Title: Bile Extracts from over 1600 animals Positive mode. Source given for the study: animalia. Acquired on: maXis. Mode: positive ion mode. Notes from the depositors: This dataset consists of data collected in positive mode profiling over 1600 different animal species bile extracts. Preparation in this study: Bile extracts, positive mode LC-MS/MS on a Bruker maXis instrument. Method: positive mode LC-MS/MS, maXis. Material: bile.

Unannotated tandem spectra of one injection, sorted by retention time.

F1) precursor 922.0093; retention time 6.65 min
135.0063 <4>
301.1351 <18>
302.1489 <7>
310.3238 <4>
511.2574 <4>
514.1089 <4>
532.3874 <4>
555.1755 <4>
592.2943 <4>
922.0173 <100>

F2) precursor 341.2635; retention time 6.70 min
105.0210 <7>
141.9699 <4>
184.0712 <20>
227.1809 <4>
264.2709 <6>
341.2641 <100>

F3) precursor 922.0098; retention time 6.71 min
297.2469 <6>
301.1369 <22>
302.1325 <4>
303.1455 <4>
312.8643 <4>
787.0533 <4>
802.5187 <5>
922.0191 <100>

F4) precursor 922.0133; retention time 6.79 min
161.0185 <5>
177.0486 <5>
216.1036 <5>
301.1432 <16>
413.2050 <7>
414.2024 <5>
452.8254 <5>
599.3100 <5>
789.9550 <7>
922.0151 <100>

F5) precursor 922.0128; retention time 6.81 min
146.9854 <4>
216.9254 <5>
301.0628 <4>
301.1395 <25>
302.1474 <4>
392.2874 <4>
413.1906 <8>
789.9921 <5>
802.5379 <4>
922.0118 <100>

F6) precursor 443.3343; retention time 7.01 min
123.0502 <2>
134.9959 <2>
141.0869 <2>
149.1328 <1>
175.1131 <2>
317.2533 <2>
383.1599 <1>
383.1874 <4>
427.3469 <2>
443.3321 <100>

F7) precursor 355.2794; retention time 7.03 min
97.0443 <5>
119.0532 <10>
124.9984 <10>
149.1058 <4>
184.0761 <13>
185.0773 <5>
264.2556 <7>
265.2778 <4>
297.2603 <4>
355.2813 <100>

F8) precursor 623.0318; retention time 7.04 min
331.9523 <14>
393.9652 <19>
413.9794 <12>
455.9860 <18>
475.9941 <17>
477.9906 <35>
540.0068 <96>
540.9993 <14>
558.0182 <36>
623.0302 <100>

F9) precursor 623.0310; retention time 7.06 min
393.9738 <31>
413.9751 <17>
415.9654 <14>
455.9889 <21>
475.9927 <20>
477.9914 <39>
540.0055 <100>
541.0074 <13>
558.0154 <40>
623.0309 <93>

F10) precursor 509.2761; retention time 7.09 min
184.0702 <4>
190.1261 <1>
250.8835 <1>
355.8741 <1>
371.1406 <1>
453.1005 <2>
453.2194 <13>
454.1939 <4>
454.2194 <5>
509.2780 <100>

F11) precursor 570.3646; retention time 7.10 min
133.0803 <10>
375.1741 <7>
487.3469 <8>
488.3634 <7>
509.2756 <21>
511.2830 <7>
531.2575 <100>
532.2742 <19>
533.2629 <7>
570.3613 <29>

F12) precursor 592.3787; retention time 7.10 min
509.2737 <100>
510.2330 <7>
510.2793 <33>
511.2558 <7>
531.2466 <24>
532.2371 <15>
589.2838 <9>
590.3019 <8>
590.3616 <7>
592.3748 <9>

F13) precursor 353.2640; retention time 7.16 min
119.0531 <7>
124.9985 <7>
157.9794 <5>
184.0728 <100>
264.2668 <41>
265.2273 <9>
265.2726 <9>
331.2106 <5>
332.2246 <6>
353.2622 <12>

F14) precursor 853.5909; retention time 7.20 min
140.0654 <10>
146.9848 <8>
184.0728 <24>
262.9283 <7>
502.3185 <6>
532.2685 <6>
542.4874 <5>
671.4782 <5>
796.4894 <7>
853.5928 <100>

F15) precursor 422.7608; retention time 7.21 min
125.0000 <6>
163.0149 <12>
181.0209 <8>
184.0740 <8>
331.1944 <6>
367.1885 <100>
368.1946 <19>
371.1630 <6>
385.1865 <7>
419.2634 <11>

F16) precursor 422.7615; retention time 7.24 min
140.0678 <8>
163.0195 <12>
184.0719 <23>
367.1945 <100>
368.1975 <30>
369.1987 <8>
377.2939 <5>
385.1912 <8>
406.2396 <5>
419.2381 <12>

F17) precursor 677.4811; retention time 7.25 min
129.0569 <1>
184.0765 <4>
315.1018 <1>
327.6594 <1>
378.2360 <1>
459.3156 <1>
677.4783 <100>

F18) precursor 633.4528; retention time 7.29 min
194.9831 <5>
226.9649 <7>
300.9443 <5>
353.2268 <12>
631.4357 <6>
633.4535 <100>

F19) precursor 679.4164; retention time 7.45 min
172.0786 <2>
184.0769 <2>
200.9550 <2>
365.1455 <2>
403.2305 <2>
677.3350 <2>
677.4234 <2>
677.4620 <2>
679.4151 <100>

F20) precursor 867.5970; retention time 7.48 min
105.0665 <6>
109.1054 <5>
146.9794 <10>
184.0544 <10>
478.1024 <6>
478.3316 <7>
488.8823 <6>
621.4984 <12>
769.4532 <5>
867.5992 <100>

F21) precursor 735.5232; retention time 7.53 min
120.9631 <5>
125.0018 <6>
163.9978 <7>
184.0724 <100>
185.0778 <12>
186.0700 <7>
575.5013 <6>
597.4729 <6>
679.4509 <6>
735.5195 <89>

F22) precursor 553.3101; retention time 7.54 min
261.1092 <100>
262.1121 <14>
301.2118 <4>
331.2164 <5>
553.3128 <15>

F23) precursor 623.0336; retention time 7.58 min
393.9699 <18>
413.9764 <14>
415.9693 <18>
455.9839 <19>
475.9863 <19>
477.9905 <33>
540.0099 <96>
540.9990 <12>
558.0167 <30>
623.0305 <100>

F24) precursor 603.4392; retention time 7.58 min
177.0208 <2>
200.9579 <2>
237.9928 <2>
381.2943 <2>
547.3494 <3>
603.4412 <100>

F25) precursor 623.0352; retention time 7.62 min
393.9682 <22>
415.9743 <16>
455.9888 <17>
457.9876 <12>
475.9941 <27>
477.9849 <30>
540.0027 <100>
541.0103 <19>
558.0195 <30>
623.0307 <83>

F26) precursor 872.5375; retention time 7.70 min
146.9797 <50>
526.3358 <20>
621.4802 <75>
622.4921 <41>
623.5023 <14>
745.4708 <74>
746.4800 <30>
804.5503 <100>
805.5487 <58>
806.5515 <17>

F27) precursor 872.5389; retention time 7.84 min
146.9808 <86>
184.0663 <20>
313.2712 <14>
621.4852 <95>
622.4845 <29>
745.4809 <44>
746.4857 <32>
804.5498 <100>
805.5524 <50>
806.5551 <16>

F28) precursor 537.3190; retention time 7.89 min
184.0744 <4>
243.0791 <3>
343.1990 <3>
415.2843 <26>
416.2848 <7>
417.2910 <3>
425.1977 <3>
478.3210 <5>
537.3177 <100>

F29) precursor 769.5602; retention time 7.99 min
146.9821 <7>
184.0723 <100>
185.0741 <7>
597.4848 <6>
721.4799 <6>
758.5688 <11>
759.5703 <5>

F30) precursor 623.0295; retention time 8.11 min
331.9547 <19>
393.9637 <18>
413.9751 <14>
415.9757 <15>
455.9825 <14>
475.9944 <19>
477.9914 <32>
540.0048 <100>
558.0215 <20>
623.0250 <74>
